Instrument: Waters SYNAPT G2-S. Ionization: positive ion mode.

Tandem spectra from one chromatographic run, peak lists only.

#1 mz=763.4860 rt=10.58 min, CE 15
761.9593, 565
761.8879, 1000
761.8667, 776
761.6893, 626
750.8010, 681
750.0991, 702
743.3018, 673
736.1271, 576
723.4603, 572
414.9953, 939

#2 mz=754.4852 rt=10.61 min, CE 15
752.6621, 655
745.7894, 616
744.2780, 664
743.3022, 734
738.2576, 838
730.9161, 699
726.2724, 801
718.0468, 875
717.4600, 1000
607.3683, 601

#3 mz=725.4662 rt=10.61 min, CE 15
725.4555, 1000
723.8546, 258
723.4555, 248
715.2387, 188
714.6200, 200
713.9637, 161
693.1265, 182
688.8442, 232
552.8364, 223
495.2978, 171

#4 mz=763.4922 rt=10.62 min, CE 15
750.6380, 575
749.9664, 519
745.7319, 602
738.4747, 488
736.1271, 1000
735.6688, 519
735.2510, 575
723.4332, 565
387.2346, 485
89.0615, 465

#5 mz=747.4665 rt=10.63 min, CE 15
747.4689, 1000
743.1278, 126
738.7901, 183
735.4752, 157
735.2757, 148
726.7865, 161
723.4603, 125
707.1797, 168
702.8138, 178
89.0606, 172

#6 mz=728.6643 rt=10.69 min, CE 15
728.6689, 311
727.0622, 1000
718.0447, 472
717.2757, 349
714.7687, 272
713.9475, 281
709.4349, 368
703.4246, 352
695.0083, 333
614.8722, 372

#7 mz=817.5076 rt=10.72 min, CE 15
817.5167, 496
817.5028, 1000
815.9993, 211
805.5114, 500
805.3141, 199
800.4983, 193
785.4927, 180
775.9667, 170
718.4636, 176
650.4081, 168

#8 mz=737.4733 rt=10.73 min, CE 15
737.4722, 1000
726.6504, 222
726.4763, 170
724.0335, 248
707.4639, 167
707.0954, 234
668.8616, 170
387.2426, 223
89.0588, 191
87.0815, 180

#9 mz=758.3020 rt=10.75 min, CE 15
753.5021, 77
747.9556, 76
746.8708, 73
745.2578, 74
729.2538, 75
728.7219, 72
715.1139, 69
185.0782, 67
184.0736, 1000
86.0964, 125

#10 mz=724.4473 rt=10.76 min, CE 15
724.4494, 1000
716.8063, 103
712.4360, 149
687.4064, 118
674.7572, 104
672.0087, 101
659.4075, 110
503.0718, 107
186.1247, 201
89.0608, 151

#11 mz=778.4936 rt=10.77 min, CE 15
778.4999, 1000
778.4822, 527
770.3263, 239
770.0268, 303
767.8781, 228
753.4824, 199
715.7009, 202
715.4481, 202
672.9385, 202
597.4872, 208

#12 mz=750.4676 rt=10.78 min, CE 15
750.4702, 1000
748.9453, 243
740.9608, 210
735.8582, 403
731.2902, 215
727.0592, 239
720.2567, 257
718.4489, 264
700.6471, 265
686.4664, 251

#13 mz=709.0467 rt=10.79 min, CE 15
709.0475, 1000
697.4329, 116
697.0966, 133
696.9341, 103
689.9369, 105
671.4366, 137
650.6261, 89
636.6010, 86
610.5829, 89
177.1126, 85

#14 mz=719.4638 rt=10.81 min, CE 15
719.4704, 643
717.8461, 763
709.6173, 590
708.8427, 576
707.4354, 1000
701.4455, 612
692.7641, 708
690.4406, 568
607.0483, 604
500.5277, 540

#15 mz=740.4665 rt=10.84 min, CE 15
740.4706, 1000
733.2893, 550
729.8739, 529
729.6577, 451
729.4579, 541
723.8463, 538
712.0464, 556
709.2548, 458
704.0627, 573
579.0157, 567

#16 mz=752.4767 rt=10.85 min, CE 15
752.4742, 1000
746.4093, 235
743.3026, 212
741.4617, 244
724.8629, 190
720.0263, 424
626.0500, 154
553.4966, 198
537.3278, 163
454.5333, 166

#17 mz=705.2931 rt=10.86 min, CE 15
705.2902, 547
699.1659, 542
689.8126, 611
683.6829, 630
682.2701, 537
665.6080, 655
637.3979, 650
568.5493, 650
556.6000, 611
89.0597, 1000

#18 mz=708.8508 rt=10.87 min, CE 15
708.8521, 1000
704.5997, 185
699.9365, 328
684.0068, 178
680.4160, 253
577.7008, 167
516.3032, 193
505.3009, 168
437.9363, 242
89.0597, 182

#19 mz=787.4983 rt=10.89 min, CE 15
787.4925, 1000
779.6476, 150
776.2999, 152
775.4777, 175
774.2842, 181
772.6201, 154
768.4946, 141
767.0996, 139
756.2760, 128
741.7437, 132

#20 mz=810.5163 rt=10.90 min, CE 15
810.5207, 1000
802.3853, 515
796.9011, 390
796.5042, 389
795.0037, 401
793.7421, 462
785.0941, 411
782.3168, 401
776.4982, 401
560.1952, 376

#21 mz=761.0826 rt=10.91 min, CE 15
750.7841, 1000
750.4752, 841
750.2570, 675
748.1293, 906
748.0615, 891
740.7394, 552
706.6086, 477
687.2513, 473
647.4021, 496
184.0735, 470

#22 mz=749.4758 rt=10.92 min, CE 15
749.4830, 1000
749.4692, 881
747.9667, 480
747.8547, 202
747.4704, 359
738.4714, 386
733.1259, 261
720.9400, 241
648.3974, 304
554.8701, 213

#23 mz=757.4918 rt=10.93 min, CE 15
755.8536, 108
747.0470, 124
739.0236, 112
723.6508, 238
697.2292, 157
689.9353, 96
627.8995, 142
184.0736, 1000
89.0611, 131
86.0960, 118

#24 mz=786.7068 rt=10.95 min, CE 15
785.1437, 745
780.5833, 555
776.0953, 840
775.1458, 650
764.0793, 761
750.0909, 527
745.1788, 567
723.7948, 720
627.5920, 592
184.0737, 1000

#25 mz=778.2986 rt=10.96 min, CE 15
778.3090, 563
767.8787, 552
764.2800, 512
759.4897, 483
734.4496, 512
704.1358, 458
627.3717, 454
597.4799, 1000
572.9935, 461
239.8106, 574

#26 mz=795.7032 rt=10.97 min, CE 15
794.0942, 657
793.9144, 1000
787.4971, 646
787.0010, 922
784.6892, 829
774.4807, 646
769.9019, 823
744.8701, 702
738.9560, 790
439.2619, 669

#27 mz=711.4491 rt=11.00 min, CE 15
711.4485, 1000
709.7955, 148
708.4630, 169
701.4259, 140
699.7625, 194
699.2783, 136
697.2277, 232
650.9033, 127
619.0582, 181
540.1476, 157

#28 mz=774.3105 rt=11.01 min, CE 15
772.6430, 882
772.1475, 742
771.4557, 798
762.8062, 938
762.4590, 770
759.1175, 1000
740.8788, 706
726.3055, 978
577.8495, 714
454.0537, 686

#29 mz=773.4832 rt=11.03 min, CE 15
773.4841, 1000
762.4699, 283
756.4752, 493
750.8121, 461
746.7137, 364
745.9639, 315
739.9747, 287
732.7392, 279
556.3589, 257
554.8602, 307

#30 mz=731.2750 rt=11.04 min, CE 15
731.2772, 689
721.6183, 465
718.4684, 929
717.8470, 468
709.2798, 1000
706.6489, 552
694.6163, 451
670.0865, 656
510.3293, 428
505.5125, 471

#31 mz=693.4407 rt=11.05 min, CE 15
693.4410, 1000
690.9282, 594
686.1494, 860
680.4047, 453
679.4312, 812
678.6042, 594
668.0842, 505
665.4105, 453
631.1783, 472
548.3568, 453

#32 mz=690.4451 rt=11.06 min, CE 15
690.4414, 1000
678.2514, 319
677.4291, 385
674.7603, 377
661.8226, 329
645.7458, 324
643.8037, 455
593.1260, 457
585.0418, 372
365.8224, 324

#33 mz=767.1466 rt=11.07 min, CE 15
765.1583, 832
758.1425, 1000
752.4800, 649
749.1689, 611
736.7305, 607
734.8672, 674
732.0603, 762
710.4361, 665
671.7061, 665
253.8166, 695

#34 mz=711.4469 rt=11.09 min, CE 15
711.4478, 1000
701.7736, 185
701.6068, 127
699.4351, 151
697.4918, 98
697.4450, 117
684.5212, 197
656.0636, 102
595.4855, 148
561.5297, 135

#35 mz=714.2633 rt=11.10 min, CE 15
714.2617, 1000
707.2999, 380
703.0329, 523
672.0049, 570
651.4066, 230
629.8828, 247
527.3006, 269
513.0175, 283
486.0646, 234
475.2825, 247

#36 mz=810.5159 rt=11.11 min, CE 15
810.5280, 620
810.5086, 1000
799.5213, 252
799.3140, 311
792.4934, 245
788.4674, 412
756.8362, 264
732.6605, 353
513.3146, 245
417.2472, 275

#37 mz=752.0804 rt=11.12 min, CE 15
742.9549, 621
741.4614, 621
741.2727, 483
741.0732, 674
723.7881, 1000
723.6396, 613
675.0310, 549
477.2785, 580
353.8939, 481
89.0595, 534

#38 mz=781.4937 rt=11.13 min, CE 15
781.5033, 817
781.4840, 1000
770.4979, 499
767.2958, 483
755.4771, 417
755.3259, 512
710.7497, 489
697.4622, 424
556.2609, 407
89.0623, 695

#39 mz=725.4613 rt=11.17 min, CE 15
725.4650, 853
723.6261, 989
722.8621, 747
720.0550, 953
719.3106, 989
717.4605, 709
714.4650, 747
700.5443, 1000
694.2378, 813
136.0804, 829

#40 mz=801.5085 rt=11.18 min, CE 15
801.5162, 1000
797.6031, 722
792.7675, 668
790.0022, 688
775.0894, 780
764.6796, 780
741.2627, 863
733.7877, 610
611.3792, 824
400.2396, 649

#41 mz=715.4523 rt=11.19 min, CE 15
715.4501, 1000
704.6110, 264
702.8318, 248
692.0114, 216
644.6075, 215
617.3793, 236
530.5697, 222
431.2687, 216
373.2178, 234
133.0879, 259

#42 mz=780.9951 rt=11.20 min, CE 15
781.0051, 1000
779.1071, 681
779.0616, 588
768.2741, 584
765.8950, 440
753.0583, 550
725.4569, 487
722.2576, 432
638.4152, 432
591.3654, 460

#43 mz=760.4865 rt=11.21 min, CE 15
760.4768, 1000
758.8661, 370
749.6774, 375
748.9250, 492
748.4504, 317
747.8666, 601
655.7443, 340
624.1475, 309
461.4829, 413
184.0738, 774

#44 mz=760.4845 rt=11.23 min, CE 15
760.4821, 1000
751.7564, 614
751.4655, 898
749.4953, 605
726.6388, 576
709.6788, 557
702.1215, 546
678.4201, 606
184.0742, 914
89.0592, 667

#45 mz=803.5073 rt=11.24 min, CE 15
803.5039, 1000
801.9312, 186
795.1401, 183
792.1458, 213
790.7061, 212
777.3303, 203
764.4417, 174
744.4743, 192
742.3533, 213
193.1304, 273

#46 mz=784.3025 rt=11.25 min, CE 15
777.1354, 987
776.2132, 714
775.6655, 822
773.6882, 987
772.6890, 891
760.2959, 751
756.2648, 809
487.2952, 822
445.2768, 859
184.0760, 1000

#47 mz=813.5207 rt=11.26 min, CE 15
811.5222, 1000
804.8420, 735
802.3453, 661
799.6306, 667
797.5037, 722
792.6655, 672
778.7078, 661
771.5446, 667
753.2770, 688
730.4527, 693

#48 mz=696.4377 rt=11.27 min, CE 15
694.5931, 931
685.6154, 641
684.7669, 1000
667.5821, 878
601.3021, 633
571.0994, 695
569.3336, 633
548.3301, 748
542.3491, 763
504.3115, 847

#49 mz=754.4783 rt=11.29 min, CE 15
754.4810, 490
752.8769, 535
752.6766, 1000
745.3229, 513
742.9668, 481
734.4501, 499
729.0624, 448
726.6536, 608
725.9373, 459
702.8733, 890

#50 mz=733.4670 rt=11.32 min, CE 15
733.4664, 1000
729.1350, 189
706.4554, 232
691.6880, 177
663.4271, 185
651.7431, 194
607.0330, 193
530.3125, 180
527.3375, 260
451.0219, 230

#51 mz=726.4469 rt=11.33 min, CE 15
726.4487, 1000
718.3101, 149
714.2585, 293
711.8611, 287
701.9323, 166
697.5858, 168
694.0752, 190
690.3122, 336
566.1411, 171
524.4682, 161

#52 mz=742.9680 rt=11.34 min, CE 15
742.9728, 1000
734.0978, 374
732.8162, 528
714.4493, 423
687.0970, 472
682.4123, 514
673.4244, 367
553.6652, 423
547.0421, 542
526.5302, 493

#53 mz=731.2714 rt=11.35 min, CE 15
729.6408, 665
729.4630, 583
718.0509, 681
717.4557, 1000
700.4376, 565
693.4453, 901
682.2618, 738
656.7291, 623
613.7955, 576
461.2785, 715

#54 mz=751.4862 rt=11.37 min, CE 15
751.4774, 1000
738.2010, 707
734.4572, 573
728.0318, 822
725.9502, 866
721.8177, 600
701.4355, 605
700.6487, 582
603.6298, 644
93.9424, 640

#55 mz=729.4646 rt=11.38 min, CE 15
729.4661, 578
727.2723, 920
721.6293, 987
721.1232, 1000
717.8392, 591
717.0430, 649
710.0739, 658
709.8683, 631
709.4583, 685
673.4868, 547

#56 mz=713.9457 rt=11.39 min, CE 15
713.9482, 650
709.4382, 721
700.8099, 718
694.8510, 766
690.7490, 707
690.3088, 1000
677.9131, 772
580.7938, 631
525.8172, 973
89.0597, 647

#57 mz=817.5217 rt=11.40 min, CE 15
817.5323, 500
817.5106, 1000
809.6907, 227
803.5232, 197
797.7891, 256
795.7308, 213
790.8192, 174
765.8325, 172
559.1849, 217
379.7501, 216

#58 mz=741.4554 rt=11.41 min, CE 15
741.4593, 1000
735.0009, 235
733.4434, 253
728.8241, 314
717.9559, 251
704.4351, 226
675.9795, 347
586.3467, 218
431.2534, 239
89.0599, 229

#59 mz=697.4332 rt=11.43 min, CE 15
697.4294, 972
690.4122, 523
669.9172, 1000
661.9735, 468
645.7407, 532
617.5748, 447
560.1932, 840
489.2948, 458
464.8701, 692
409.7394, 426

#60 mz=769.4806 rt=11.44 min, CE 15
769.4722, 1000
767.8086, 1000
761.2429, 1000
755.4819, 784
732.6506, 600
708.0560, 697
666.4030, 789
555.5980, 959
506.9621, 656
399.7390, 892

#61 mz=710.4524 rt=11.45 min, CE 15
703.8195, 765
702.5881, 979
696.8559, 972
696.8329, 1000
679.5875, 835
635.5916, 827
606.7107, 786
573.1524, 951
555.8439, 841
499.1051, 972

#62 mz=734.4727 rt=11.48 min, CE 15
734.4644, 1000
731.2081, 270
712.4326, 268
708.8269, 472
701.7748, 395
652.5127, 281
613.6382, 299
580.8521, 270
493.7088, 368
438.2679, 322

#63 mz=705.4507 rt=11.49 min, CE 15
705.4533, 538
703.6491, 541
696.7791, 1000
696.4333, 800
691.4249, 455
684.7762, 488
651.3926, 455
601.0454, 498
598.6894, 493
571.3460, 608

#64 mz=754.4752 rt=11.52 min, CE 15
754.4727, 1000
747.9824, 733
745.9670, 794
741.4579, 510
734.5338, 470
729.8677, 474
706.6699, 632
664.4063, 529
591.3516, 587
133.0865, 510

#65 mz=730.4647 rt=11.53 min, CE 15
730.4618, 1000
721.1110, 588
718.4554, 635
714.0056, 436
707.2945, 525
697.2510, 457
697.0599, 605
621.3945, 761
560.3436, 474
531.5679, 706

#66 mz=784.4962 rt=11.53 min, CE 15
784.5043, 1000
782.4922, 255
774.9840, 329
774.8187, 204
773.2966, 331
770.5032, 247
770.4827, 368
760.4911, 230
757.1915, 217
590.0716, 238

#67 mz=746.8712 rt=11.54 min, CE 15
746.8705, 1000
745.3419, 370
742.2001, 310
714.6525, 307
710.2273, 430
690.6307, 365
667.9120, 313
615.0798, 277
578.0148, 310
524.5674, 344

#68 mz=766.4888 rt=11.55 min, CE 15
766.4939, 786
764.6285, 633
755.6874, 652
755.2969, 848
755.1270, 657
752.6810, 557
743.8008, 581
741.3608, 1000
731.8721, 714
671.0763, 828

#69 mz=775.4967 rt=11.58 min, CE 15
775.4910, 693
773.4917, 540
761.6712, 512
761.3577, 1000
756.3546, 537
736.1271, 614
717.6784, 705
712.4588, 603
702.2067, 775
688.0372, 709

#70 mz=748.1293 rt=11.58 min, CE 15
742.0928, 679
738.3091, 633
736.6143, 1000
734.8706, 598
728.9452, 618
725.5917, 729
721.6134, 679
692.3898, 668
667.6162, 633
464.5354, 613

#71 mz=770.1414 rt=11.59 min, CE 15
760.8186, 623
760.7908, 591
755.6779, 911
747.8495, 1000
744.2526, 603
741.2506, 611
738.0621, 713
734.6790, 555
700.0417, 571
451.4414, 623

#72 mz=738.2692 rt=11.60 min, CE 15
738.2657, 1000
728.6323, 248
720.3156, 216
718.6097, 273
715.8399, 246
688.7710, 264
651.4124, 299
617.7051, 183
541.5802, 195
527.3415, 204

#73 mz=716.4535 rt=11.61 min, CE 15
716.4517, 1000
707.5891, 371
693.4380, 271
692.6025, 332
646.1385, 325
644.7455, 310
591.9276, 313
578.3649, 308
201.7973, 276
89.0612, 661

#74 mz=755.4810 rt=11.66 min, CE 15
755.4775, 1000
735.0280, 334
731.0137, 383
729.0284, 330
723.9446, 301
719.4298, 367
709.2776, 297
694.2847, 347
501.3036, 370
359.8712, 434

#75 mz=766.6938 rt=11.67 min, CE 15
765.1638, 958
756.0747, 780
755.3391, 668
755.1344, 662
752.8778, 958
746.4760, 1000
729.6469, 709
621.2882, 726
594.7341, 738
505.2982, 639

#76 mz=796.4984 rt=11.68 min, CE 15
796.4935, 1000
784.4950, 292
774.9845, 342
774.1896, 278
774.0333, 290
752.8068, 245
697.7708, 213
646.3778, 258
630.8807, 324
479.7888, 294

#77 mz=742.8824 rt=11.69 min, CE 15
741.2085, 770
729.2390, 1000
722.7149, 770
714.1079, 821
712.4465, 921
689.2963, 813
630.7850, 950
621.1500, 885
509.3250, 993
475.2896, 850

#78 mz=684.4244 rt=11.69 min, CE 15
684.4232, 1000
682.7640, 256
677.9749, 291
677.5757, 256
642.9745, 232
642.7948, 259
463.2832, 259
460.2826, 491
431.9413, 349
221.1551, 323

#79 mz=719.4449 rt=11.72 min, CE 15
719.4505, 1000
711.2958, 444
710.0228, 439
709.2750, 477
706.0250, 514
705.6308, 505
697.0958, 446
685.4486, 461
685.0362, 499
89.0605, 526

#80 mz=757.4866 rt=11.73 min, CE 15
757.4888, 708
748.4828, 565
747.4811, 565
747.2457, 970
745.6283, 725
737.4026, 680
736.1068, 555
642.7979, 650
432.7015, 1000
184.0746, 855

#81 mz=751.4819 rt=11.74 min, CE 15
746.4824, 538
743.4805, 1000
740.6407, 548
716.7742, 513
714.1545, 533
623.3729, 640
607.1085, 533
577.3695, 746
558.1581, 513
89.0593, 635

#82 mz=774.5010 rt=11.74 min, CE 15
774.4998, 1000
762.7293, 456
761.6754, 908
759.6486, 510
754.7892, 515
738.8077, 556
638.3981, 527
631.8372, 845
454.0213, 606
451.6763, 665

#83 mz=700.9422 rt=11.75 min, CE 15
697.6206, 578
695.2760, 990
689.4408, 840
685.0845, 592
684.1961, 1000
650.3422, 597
644.3892, 495
505.2993, 476
458.6700, 490
350.2152, 490

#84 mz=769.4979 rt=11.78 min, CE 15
769.4874, 1000
767.5011, 425
761.5022, 351
760.5003, 308
753.4565, 555
749.5986, 348
743.0732, 675
733.5876, 327
686.7361, 340
616.1472, 310

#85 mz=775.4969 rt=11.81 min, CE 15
775.4944, 1000
770.2676, 364
765.2629, 484
764.7240, 279
761.6768, 377
735.6347, 405
687.4586, 287
540.7186, 325
525.1698, 361
495.9548, 341

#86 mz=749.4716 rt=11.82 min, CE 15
749.4708, 1000
738.2930, 220
732.8574, 224
723.4648, 281
723.4477, 264
720.9647, 210
695.1003, 230
690.2514, 368
575.3584, 222
517.5118, 249

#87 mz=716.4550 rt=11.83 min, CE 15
716.4462, 701
704.8751, 422
702.6482, 398
698.1865, 480
694.0521, 430
680.1722, 402
643.4059, 400
596.9288, 1000
583.8250, 562
465.5189, 422

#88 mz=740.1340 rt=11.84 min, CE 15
719.6117, 593
715.5836, 1000
713.1259, 849
710.4418, 516
693.9253, 510
681.1860, 666
674.3203, 463
670.8948, 646
599.6083, 745
566.2100, 505

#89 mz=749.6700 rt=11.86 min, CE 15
749.6774, 673
745.6318, 422
744.4755, 460
738.4712, 1000
733.8674, 430
721.6298, 392
719.1090, 639
699.6130, 399
695.1197, 384
645.4221, 376

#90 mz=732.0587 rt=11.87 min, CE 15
730.4458, 493
729.0640, 1000
725.6060, 642
720.4590, 527
717.4617, 543
688.4293, 567
676.4209, 652
638.8834, 861
441.5382, 657
89.0603, 731

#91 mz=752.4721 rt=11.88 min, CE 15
746.7557, 1000
738.2694, 993
732.0560, 816
724.9747, 824
714.2746, 926
700.7703, 852
676.6531, 941
656.7476, 963
644.6575, 816
437.6618, 868

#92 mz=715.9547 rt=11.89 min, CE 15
715.9586, 643
688.1463, 528
686.0280, 503
681.9236, 564
669.4071, 614
666.0070, 1000
657.4057, 515
654.3848, 680
588.6028, 498
268.1661, 670

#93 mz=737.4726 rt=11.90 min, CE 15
732.2009, 753
728.8002, 954
726.1331, 650
726.0946, 851
723.6316, 638
714.7667, 625
701.0237, 1000
522.5710, 684
467.2745, 647
199.0928, 586

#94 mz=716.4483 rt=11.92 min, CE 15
710.8060, 522
707.7203, 718
705.8297, 483
703.0457, 457
701.4471, 522
690.2686, 631
687.2596, 557
665.5729, 592
661.7400, 1000
574.0925, 570

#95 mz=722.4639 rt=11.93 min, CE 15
716.0048, 1000
713.4570, 792
713.4337, 649
704.6986, 929
699.4274, 689
638.5594, 756
634.8951, 685
574.9936, 691
563.3411, 958
450.7800, 661

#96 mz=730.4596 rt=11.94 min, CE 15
728.8664, 467
728.6814, 500
717.2664, 648
706.2656, 600
699.7778, 1000
674.2091, 467
625.8026, 948
623.6400, 700
581.3755, 519
424.2687, 467

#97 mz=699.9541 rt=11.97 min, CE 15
693.1142, 552
642.3795, 505
577.9637, 1000
576.1681, 784
549.3345, 448
482.7934, 500
454.2736, 593
417.2411, 576
374.2347, 448
89.0606, 495

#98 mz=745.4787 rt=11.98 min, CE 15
745.4828, 1000
736.4120, 491
705.4471, 385
618.4826, 349
582.7745, 319
566.3580, 609
562.8444, 326
558.3609, 329
427.2679, 418
424.2732, 319

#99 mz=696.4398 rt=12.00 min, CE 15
686.4872, 701
682.2342, 961
670.2499, 630
667.5904, 729
666.9213, 630
660.5789, 668
636.7297, 679
620.3685, 635
572.6069, 707
453.2729, 1000

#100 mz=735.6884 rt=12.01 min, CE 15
725.8743, 525
708.4671, 452
706.7772, 494
706.4229, 494
663.4061, 1000
653.9947, 541
653.9022, 599
628.0136, 645
617.3049, 552
526.9897, 564

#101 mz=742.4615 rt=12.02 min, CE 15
735.3646, 661
721.0018, 608
719.4171, 749
716.2971, 673
699.2785, 614
647.3973, 638
641.7200, 644
630.3028, 1000
549.0936, 649
89.0603, 690

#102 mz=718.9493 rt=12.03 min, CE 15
718.9415, 1000
710.0244, 519
709.1205, 670
708.9513, 719
708.6507, 708
689.9362, 519
662.4160, 557
655.9000, 589
551.7518, 643
520.3146, 519

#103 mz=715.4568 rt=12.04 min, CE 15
709.6739, 536
706.4398, 473
706.2668, 589
698.4297, 491
687.7564, 607
638.4008, 478
621.6659, 496
603.1927, 558
391.2279, 531
89.0595, 1000

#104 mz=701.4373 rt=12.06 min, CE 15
694.3747, 1000
691.0269, 743
670.8099, 592
661.1571, 609
644.9698, 486
632.0516, 984
619.3737, 575
460.7732, 473
117.8859, 542
89.0613, 597

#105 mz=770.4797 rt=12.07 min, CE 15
770.4722, 689
765.0823, 739
748.7161, 502
741.0806, 586
740.4638, 833
717.4481, 705
589.1986, 566
566.3552, 1000
556.9420, 675
552.5073, 650

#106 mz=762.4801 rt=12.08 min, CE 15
762.4714, 1000
749.6864, 539
749.1584, 695
723.8397, 566
684.6015, 577
591.7963, 604
569.7253, 614
563.3609, 518
552.0189, 604
520.0726, 577

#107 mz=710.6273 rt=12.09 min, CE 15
709.1088, 468
706.4214, 976
703.8051, 410
692.8552, 454
689.2336, 405
674.9650, 1000
665.9055, 410
647.8081, 395
622.3744, 517
592.8553, 688

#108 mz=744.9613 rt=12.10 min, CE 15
735.6116, 478
732.0717, 453
730.6246, 1000
695.6827, 478
689.0238, 418
661.1752, 532
655.3918, 586
596.6970, 408
552.6844, 448
421.9355, 433

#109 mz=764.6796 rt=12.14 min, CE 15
762.4746, 566
762.3157, 817
761.7519, 597
760.9634, 634
760.3802, 906
760.0300, 597
752.8060, 1000
740.9774, 760
717.0258, 618
647.2681, 649

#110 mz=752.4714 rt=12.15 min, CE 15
752.4612, 1000
743.4623, 595
711.9601, 629
687.3565, 606
680.1761, 492
614.6694, 778
608.7095, 846
591.8614, 486
513.3128, 766
452.2975, 543

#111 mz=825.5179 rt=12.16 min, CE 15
825.5201, 1000
820.1682, 797
816.3427, 589
794.5043, 589
735.1606, 578
700.3026, 595
686.5581, 971
622.3729, 589
610.6315, 892
564.3449, 578

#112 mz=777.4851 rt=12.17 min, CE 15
777.4874, 1000
726.1039, 341
696.8986, 659
694.9975, 393
666.1479, 432
660.8798, 474
657.9208, 399
624.1827, 464
559.1561, 338
490.7977, 367

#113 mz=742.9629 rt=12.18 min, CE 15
742.9557, 785
741.2854, 688
731.5442, 724
706.4210, 683
683.9931, 748
680.9291, 671
644.4258, 1000
574.5638, 724
448.0704, 809
373.0010, 671

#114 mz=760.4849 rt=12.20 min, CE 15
757.0450, 456
746.0939, 1000
744.1387, 520
743.8713, 476
733.2003, 577
695.6210, 561
694.9675, 443
569.3522, 456
451.2686, 513
307.1919, 503

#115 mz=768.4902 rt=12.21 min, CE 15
768.4955, 1000
765.8503, 891
760.1913, 620
759.3622, 594
706.1071, 636
705.4460, 750
680.4219, 599
674.3859, 662
642.1850, 573
592.5253, 584

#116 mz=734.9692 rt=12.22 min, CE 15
718.9219, 793
696.2822, 834
688.9023, 737
665.4061, 860
599.2569, 869
538.0718, 1000
537.3376, 711
536.9449, 877
485.8557, 877
397.2336, 904

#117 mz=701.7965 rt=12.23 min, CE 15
694.7275, 1000
694.6797, 682
691.1711, 742
669.5842, 702
660.0103, 728
651.4114, 947
641.7919, 669
609.7185, 900
541.6641, 914
489.3000, 742

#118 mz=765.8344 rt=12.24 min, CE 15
755.3322, 868
755.1326, 956
742.7532, 897
732.2578, 677
728.8334, 890
714.2452, 809
598.8771, 853
432.4977, 1000
425.4488, 654
413.6841, 926
